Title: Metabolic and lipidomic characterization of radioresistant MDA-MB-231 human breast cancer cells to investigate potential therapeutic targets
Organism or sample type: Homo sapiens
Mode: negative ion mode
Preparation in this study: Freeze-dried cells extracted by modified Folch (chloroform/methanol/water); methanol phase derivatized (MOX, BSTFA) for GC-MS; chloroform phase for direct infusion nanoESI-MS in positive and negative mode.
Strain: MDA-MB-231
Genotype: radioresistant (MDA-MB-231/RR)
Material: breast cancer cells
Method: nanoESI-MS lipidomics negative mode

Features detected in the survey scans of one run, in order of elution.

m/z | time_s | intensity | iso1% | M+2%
551.0 | 55 | 3.8e3 | - | -
591.2 | 55 | 3.6e3 | - | -
591.2 | 55 | 3.2e3 | - | -
778.5 | 55 | 3.0e3 | - | -
539.1 | 55 | 5.9e3 | - | -
640.0 | 55 | 3.8e3 | - | -
1041.6 | 55 | 3.2e3 | - | -
832.5 | 55 | 2.9e3 | - | -
775.5 | 55 | 4.0e3 | - | -
762.5 | 55 | 3.9e3 | - | -
580.6 | 55 | 3.6e3 | - | -
642.1 | 55 | 3.3e3 | - | -
1064.2 | 55 | 3.0e3 | - | -
1064.8 | 55 | 3.0e3 | - | -
831.7 | 55 | 3.3e3 | - | -
581.7 | 55 | 3.2e3 | - | -
608.7 | 56 | 6.7e3 | - | -
559.3 | 56 | 6.0e3 | - | -
587.9 | 56 | 5.3e3 | - | -
807.1 | 56 | 5.2e3 | - | -
600.1 | 56 | 4.7e3 | - | -
613.0 | 56 | 4.6e3 | - | -
613.4 | 56 | 4.6e3 | - | -
812.4 | 56 | 3.2e3 | - | -
773.5 | 56 | 3.1e3 | - | -
1086.9 | 56 | 3.1e3 | - | -
804.4 | 56 | 3.0e3 | - | -
615.7 | 56 | 6.2e3 | - | -
747.8 | 56 | 6.1e3 | - | -
606.6 | 56 | 5.0e3 | - | -
614.0 | 56 | 4.9e3 | - | -
576.0 | 56 | 4.8e3 | - | -
806.6 | 56 | 4.0e3 | - | -
577.3 | 56 | 3.9e3 | - | -
804.3 | 56 | 2.9e3 | - | -
865.5 | 56 | 2.8e3 | 74 | -
596.2 | 56 | 6.7e3 | - | -
1066.1 | 56 | 3.4e3 | 95 | -
1069.3 | 56 | 3.2e3 | - | -
632.3 | 56 | 2.9e3 | - | -
550.7 | 56 | 2.8e3 | - | -
590.1 | 56 | 4.7e3 | - | -
784.0 | 56 | 4.1e3 | - | -
617.0 | 56 | 4.0e3 | 64 | -
593.1 | 56 | 3.6e3 | - | -
569.3 | 56 | 3.0e3 | - | -
1014.4 | 56 | 2.9e3 | 89 | -
607.8 | 56 | 5.5e3 | - | -
1063.1 | 56 | 3.5e3 | - | -
1039.8 | 56 | 3.0e3 | - | -
632.1 | 56 | 3.7e3 | - | -
568.3 | 56 | 6.8e3 | - | -
887.2 | 56 | 3.6e3 | - | -
611.1 | 56 | 6.6e3 | - | -
886.6 | 56 | 6.6e3 | - | -
582.4 | 56 | 6.1e3 | - | -
536.3 | 56 | 6.1e3 | - | -
759.5 | 56 | 4.7e3 | - | -
538.4 | 56 | 4.5e3 | - | -
593.5 | 56 | 4.3e3 | - | -
630.9 | 56 | 4.0e3 | - | -
539.9 | 56 | 3.6e3 | - | -
883.7 | 56 | 3.3e3 | - | -
1062.0 | 56 | 2.9e3 | - | -
718.6 | 57 | 6.3e3 | - | -
552.2 | 57 | 5.2e3 | - | -
576.0 | 57 | 5.0e3 | - | -
599.3 | 57 | 3.5e3 | - | -
1066.6 | 57 | 3.1e3 | 103 | -
746.5 | 57 | 2.9e3 | - | -
539.1 | 57 | 5.6e3 | - | -
785.1 | 57 | 5.6e3 | - | -
556.9 | 57 | 4.6e3 | - | -
588.0 | 57 | 4.6e3 | - | -
836.6 | 57 | 4.0e3 | - | -
560.4 | 57 | 3.7e3 | - | -
831.5 | 57 | 3.4e3 | - | -
775.6 | 57 | 3.4e3 | - | -
618.0 | 57 | 4.1e3 | - | -
835.2 | 57 | 3.5e3 | - | -
834.7 | 57 | 3.3e3 | - | -
862.5 | 57 | 2.8e3 | - | -
537.8 | 57 | 4.5e3 | - | -
1040.6 | 57 | 3.8e3 | - | -
580.8 | 57 | 3.3e3 | - | -
761.4 | 57 | 6.1e3 | - | -
582.7 | 57 | 5.7e3 | - | -
719.6 | 57 | 4.4e3 | - | -
1067.0 | 57 | 3.7e3 | - | -
864.5 | 57 | 3.5e3 | 88 | -
569.2 | 57 | 3.1e3 | - | -
837.6 | 57 | 3.0e3 | - | -
559.0 | 57 | 6.7e3 | - | -
596.0 | 57 | 5.6e3 | - | -
538.1 | 57 | 5.5e3 | - | -
806.8 | 57 | 5.2e3 | - | -
809.4 | 57 | 4.2e3 | - | -
888.6 | 57 | 3.8e3 | - | -
579.0 | 57 | 4.3e3 | - | -
807.1 | 57 | 6.0e3 | - | -
583.5 | 57 | 5.8e3 | - | -
630.4 | 57 | 3.9e3 | - | -
883.5 | 57 | 3.6e3 | - | -
540.3 | 57 | 3.0e3 | - | -
575.3 | 57 | 2.8e3 | - | -
567.9 | 58 | 6.2e3 | - | -
761.8 | 58 | 4.9e3 | - | -
593.2 | 58 | 3.4e3 | - | -
614.6 | 58 | 3.4e3 | - | -
618.3 | 58 | 3.3e3 | - | -
774.6 | 58 | 3.2e3 | - | -
638.2 | 58 | 2.9e3 | - | -
742.5 | 58 | 2.8e3 | - | -
606.6 | 58 | 5.2e3 | - | -
748.7 | 58 | 5.0e3 | 50 | -
835.6 | 58 | 5.0e3 | - | -
819.4 | 58 | 4.5e3 | - | -
640.2 | 58 | 2.9e3 | - | -
557.6 | 58 | 2.8e3 | - | -
887.8 | 58 | 4.8e3 | - | -
580.4 | 58 | 4.4e3 | - | -
581.2 | 58 | 3.6e3 | - | -
809.6 | 58 | 3.4e3 | - | -
631.5 | 58 | 3.0e3 | - | -
722.4 | 58 | 4.7e3 | - | -
511.1 | 58 | 4.1e3 | - | -
630.5 | 58 | 3.6e3 | - | -
641.0 | 58 | 3.1e3 | - | -
791.4 | 58 | 3.0e3 | - | -
629.7 | 58 | 3.0e3 | - | -
777.4 | 58 | 2.8e3 | - | -
747.2 | 58 | 4.1e3 | - | -
596.8 | 58 | 3.9e3 | - | -
1062.8 | 58 | 3.9e3 | - | -
642.2 | 58 | 3.2e3 | - | -
549.7 | 58 | 3.0e3 | - | -
831.1 | 58 | 3.0e3 | - | -
803.6 | 58 | 3.0e3 | - | -
835.0 | 58 | 2.8e3 | - | -
808.9 | 58 | 5.4e3 | - | -
610.7 | 58 | 5.3e3 | - | -
784.9 | 58 | 4.7e3 | - | -
819.6 | 58 | 3.9e3 | 62 | -
883.6 | 58 | 3.8e3 | - | -
535.7 | 58 | 5.5e3 | - | -
567.1 | 58 | 5.3e3 | - | -
863.7 | 58 | 5.0e3 | - | -
766.5 | 58 | 4.3e3 | - | -
633.0 | 58 | 3.5e3 | - | -
1069.3 | 58 | 3.2e3 | - | -
1062.4 | 58 | 3.1e3 | - | -
608.1 | 58 | 6.6e3 | - | -
590.1 | 58 | 5.7e3 | - | -
550.1 | 58 | 4.6e3 | - | -
764.4 | 58 | 3.3e3 | - | -
551.9 | 58 | 3.1e3 | - | -
745.6 | 58 | 3.0e3 | - | -
609.5 | 59 | 5.5e3 | - | -
888.6 | 59 | 3.7e3 | 78 | -
865.5 | 59 | 3.0e3 | - | -
1094.5 | 59 | 2.8e3 | 82 | -
580.4 | 59 | 3.3e3 | - | -
575.8 | 59 | 3.3e3 | - | -
776.6 | 59 | 3.2e3 | - | -
1088.0 | 59 | 3.0e3 | - | -
1089.4 | 59 | 2.8e3 | 66 | -
561.0 | 59 | 6.7e3 | - | -
608.8 | 59 | 6.3e3 | - | -
592.2 | 59 | 6.1e3 | - | -
557.2 | 59 | 3.8e3 | - | -
1065.8 | 59 | 3.5e3 | 96 | -
551.8 | 59 | 3.5e3 | - | -
556.2 | 59 | 3.2e3 | - | -
577.8 | 59 | 5.7e3 | - | -
587.9 | 59 | 5.4e3 | - | -
589.1 | 59 | 4.3e3 | - | -
577.1 | 59 | 4.1e3 | - | -
1067.6 | 59 | 3.7e3 | - | -
600.9 | 59 | 3.1e3 | - | -
634.3 | 59 | 3.0e3 | - | -
1042.7 | 59 | 2.9e3 | - | -
610.0 | 59 | 6.6e3 | - | -
588.2 | 59 | 5.0e3 | - | -
559.8 | 59 | 4.5e3 | - | -
750.6 | 59 | 4.3e3 | - | -
588.5 | 59 | 3.8e3 | - | -
775.5 | 59 | 3.5e3 | - | -
806.3 | 59 | 3.5e3 | - | -
638.1 | 59 | 3.0e3 | - | -
610.9 | 59 | 6.0e3 | - | -
611.6 | 59 | 4.4e3 | - | -
792.4 | 59 | 3.5e3 | - | -
618.2 | 59 | 3.0e3 | - | -
844.5 | 59 | 3.0e3 | 79 | -
595.3 | 59 | 5.5e3 | - | -
508.9 | 59 | 4.7e3 | - | -
790.2 | 59 | 4.6e3 | - | -
719.6 | 59 | 3.8e3 | - | -
1060.4 | 59 | 3.5e3 | - | -
887.1 | 59 | 2.8e3 | - | -
597.2 | 59 | 5.0e3 | - | -
758.2 | 59 | 5.0e3 | - | -
579.8 | 59 | 4.9e3 | - | -
558.3 | 59 | 4.3e3 | - | -
1014.5 | 59 | 2.8e3 | - | -
1076.7 | 59 | 2.8e3 | 70 | -
818.4 | 60 | 6.3e3 | - | -
887.6 | 60 | 6.2e3 | - | -
804.5 | 60 | 4.0e3 | - | -
1085.4 | 60 | 3.1e3 | - | -
596.3 | 60 | 6.7e3 | - | -
580.2 | 60 | 4.8e3 | - | -
534.5 | 60 | 4.1e3 | - | -
816.5 | 60 | 3.2e3 | - | -
1068.6 | 60 | 2.9e3 | 76 | -
623.9 | 60 | 2.8e3 | - | -
606.5 | 60 | 5.3e3 | - | -
600.3 | 60 | 3.8e3 | - | -
745.7 | 60 | 2.7e3 | - | -
609.1 | 60 | 6.4e3 | - | -
1066.5 | 60 | 3.9e3 | - | -
595.8 | 60 | 3.8e3 | - | -
597.7 | 60 | 3.7e3 | - | -
592.9 | 60 | 3.2e3 | - | -
862.7 | 60 | 3.2e3 | - | -
1041.5 | 60 | 3.1e3 | - | -
1086.9 | 60 | 2.9e3 | - | -
749.3 | 60 | 2.9e3 | - | -
835.5 | 60 | 4.6e3 | - | -
806.3 | 60 | 4.1e3 | - | -
589.8 | 60 | 3.7e3 | - | -
569.2 | 60 | 3.6e3 | - | -
775.8 | 60 | 3.4e3 | - | -
1038.5 | 60 | 3.3e3 | - | -
1062.8 | 60 | 3.1e3 | - | -
837.6 | 60 | 2.9e3 | - | -
716.5 | 60 | 2.8e3 | - | -
508.6 | 60 | 2.8e3 | - | -
539.3 | 60 | 5.6e3 | - | -
511.1 | 60 | 4.7e3 | - | -
640.0 | 60 | 4.5e3 | - | -
599.1 | 60 | 2.9e3 | - | -
846.4 | 60 | 4.1e3 | 39 | -
721.6 | 60 | 3.9e3 | - | -
883.5 | 60 | 3.5e3 | - | -
510.1 | 60 | 3.0e3 | - | -
637.4 | 60 | 2.9e3 | - | -
536.5 | 61 | 5.9e3 | - | -
592.6 | 61 | 3.2e3 | - | -
744.7 | 61 | 3.2e3 | - | -
637.2 | 61 | 3.0e3 | - | -
1028.3 | 61 | 2.8e3 | 74 | -
744.6 | 61 | 2.8e3 | - | -
548.2 | 61 | 2.8e3 | - | -
616.3 | 61 | 5.2e3 | - | -
551.1 | 61 | 4.1e3 | - | -
626.1 | 61 | 3.4e3 | - | -
888.8 | 61 | 2.8e3 | - | -
761.0 | 61 | 5.5e3 | - | -
1067.8 | 61 | 3.6e3 | - | -
535.7 | 61 | 4.5e3 | - | -
746.6 | 61 | 3.4e3 | - | -
1064.9 | 61 | 3.3e3 | - | -
1059.3 | 61 | 3.0e3 | - | -
791.7 | 61 | 2.9e3 | - | -
590.7 | 61 | 2.9e3 | - | -
622.0 | 61 | 2.8e3 | - | -
748.6 | 61 | 6.2e3 | - | -
568.1 | 61 | 5.9e3 | - | -
819.7 | 61 | 4.0e3 | - | -
579.9 | 61 | 3.8e3 | - | -
864.7 | 61 | 3.3e3 | - | -
767.6 | 61 | 2.9e3 | - | -
615.3 | 61 | 5.6e3 | - | -
539.1 | 61 | 5.5e3 | - | -
534.5 | 61 | 4.8e3 | - | -
1067.2 | 61 | 4.2e3 | - | -
617.9 | 61 | 3.9e3 | - | -
591.2 | 61 | 3.7e3 | - | -
550.5 | 61 | 3.6e3 | - | -
831.5 | 61 | 3.2e3 | - | -
776.9 | 61 | 3.0e3 | - | -
866.5 | 61 | 3.0e3 | - | -
619.4 | 61 | 2.7e3 | - | -
1044.8 | 61 | 2.7e3 | 80 | -
559.0 | 61 | 6.5e3 | - | -
618.1 | 61 | 3.9e3 | - | -
833.5 | 61 | 3.5e3 | - | -
589.5 | 61 | 2.8e3 | - | -
582.5 | 62 | 5.9e3 | - | -
613.9 | 62 | 4.8e3 | - | -
576.0 | 62 | 4.6e3 | - | -
581.3 | 62 | 3.8e3 | - | -
816.4 | 62 | 3.3e3 | - | -
626.4 | 62 | 3.3e3 | - | -
636.1 | 62 | 3.2e3 | - | -
749.8 | 62 | 3.2e3 | - | -
511.3 | 62 | 3.2e3 | - | -
746.6 | 62 | 3.0e3 | - | -
1069.7 | 62 | 2.8e3 | - | -
774.5 | 62 | 4.5e3 | - | -
764.5 | 62 | 3.5e3 | - | -
595.7 | 62 | 3.4e3 | - | -
612.2 | 62 | 6.6e3 | - | -
600.0 | 62 | 4.3e3 | - | -
552.2 | 62 | 4.1e3 | - | -
632.3 | 62 | 3.9e3 | - | -
631.0 | 62 | 3.6e3 | - | -
1063.5 | 62 | 3.5e3 | - | -
599.3 | 62 | 3.2e3 | - | -
886.6 | 62 | 6.7e3 | 84 | -
609.1 | 62 | 5.4e3 | - | -
750.6 | 62 | 3.9e3 | - | -
1065.5 | 62 | 3.8e3 | - | -
640.1 | 62 | 3.5e3 | - | -
844.5 | 62 | 3.0e3 | - | -
636.9 | 62 | 2.9e3 | - | -
820.4 | 62 | 3.4e3 | - | -
834.5 | 62 | 3.2e3 | - | -
808.7 | 62 | 5.0e3 | - | -
538.6 | 62 | 4.0e3 | - | -
791.7 | 62 | 3.1e3 | - | -
566.7 | 62 | 6.2e3 | - | -
832.4 | 62 | 3.4e3 | - | -
1038.2 | 62 | 3.2e3 | - | -
510.1 | 62 | 3.0e3 | - | -
832.2 | 62 | 2.8e3 | - | -
624.0 | 62 | 2.8e3 | - | -
804.4 | 62 | 2.8e3 | - | -
807.1 | 62 | 4.6e3 | - | -
551.2 | 62 | 3.8e3 | - | -
758.5 | 62 | 3.6e3 | - | -
1039.8 | 62 | 3.5e3 | - | -
598.2 | 62 | 3.4e3 | - | -
836.3 | 63 | 3.9e3 | 66 | -
751.6 | 63 | 3.2e3 | - | -
1063.8 | 63 | 3.0e3 | - | -
1012.6 | 63 | 2.9e3 | - | -
790.4 | 63 | 6.0e3 | - | -
836.5 | 63 | 4.9e3 | 53 | -
593.2 | 63 | 4.1e3 | - | -
766.6 | 63 | 4.0e3 | - | -
749.6 | 63 | 3.6e3 | - | -
757.4 | 63 | 3.3e3 | - | -
818.4 | 63 | 6.5e3 | 79 | -
1038.3 | 63 | 3.8e3 | - | -
819.2 | 63 | 3.3e3 | - | -
626.2 | 63 | 2.9e3 | - | -
523.1 | 63 | 2.9e3 | - | -
589.3 | 63 | 3.2e3 | - | -
833.3 | 63 | 3.1e3 | - | -
609.1 | 63 | 4.8e3 | - | -
806.0 | 63 | 3.7e3 | - | -
776.6 | 63 | 3.6e3 | - | -
865.6 | 63 | 3.3e3 | 58 | -
552.7 | 63 | 3.2e3 | - | -
611.2 | 63 | 6.6e3 | - | -
538.1 | 63 | 6.1e3 | - | -
888.6 | 63 | 3.4e3 | 72 | -
628.2 | 63 | 3.1e3 | - | -
654.3 | 63 | 3.0e3 | - | -
560.2 | 63 | 4.3e3 | - | -
1041.7 | 63 | 3.5e3 | - | -
721.6 | 63 | 3.2e3 | - | -
557.7 | 63 | 3.2e3 | - | -
716.6 | 63 | 2.9e3 | - | -
636.1 | 63 | 2.8e3 | - | -
604.7 | 63 | 2.8e3 | - | -
1086.6 | 63 | 2.8e3 | - | -
863.3 | 63 | 2.7e3 | - | -
612.1 | 63 | 6.2e3 | - | -
567.2 | 63 | 4.9e3 | - | -
609.6 | 63 | 4.9e3 | - | -
820.4 | 63 | 3.3e3 | - | -
777.6 | 63 | 2.9e3 | - | -
582.7 | 64 | 6.8e3 | - | -
835.6 | 64 | 5.0e3 | - | -
887.7 | 64 | 4.9e3 | 54 | -
861.6 | 64 | 4.4e3 | - | -
622.2 | 64 | 3.3e3 | - | -
1054.7 | 64 | 2.9e3 | - | -
587.3 | 64 | 6.4e3 | - | -
863.6 | 64 | 6.0e3 | - | -
835.9 | 64 | 4.1e3 | - | -
806.1 | 64 | 3.2e3 | - | -
764.5 | 64 | 3.1e3 | - | -
596.0 | 64 | 6.8e3 | - | -
610.2 | 64 | 6.7e3 | - | -
539.3 | 64 | 5.8e3 | - | -
567.2 | 64 | 5.6e3 | - | -
886.8 | 64 | 4.9e3 | - | -
805.6 | 64 | 4.1e3 | - | -
784.4 | 64 | 3.8e3 | - | -
744.6 | 64 | 3.5e3 | - | -
1032.8 | 64 | 2.9e3 | - | -
1065.2 | 64 | 2.8e3 | - | -
1061.6 | 64 | 2.8e3 | 99 | -
557.1 | 64 | 4.8e3 | - | -
834.4 | 64 | 3.6e3 | - | -
833.1 | 64 | 3.5e3 | - | -
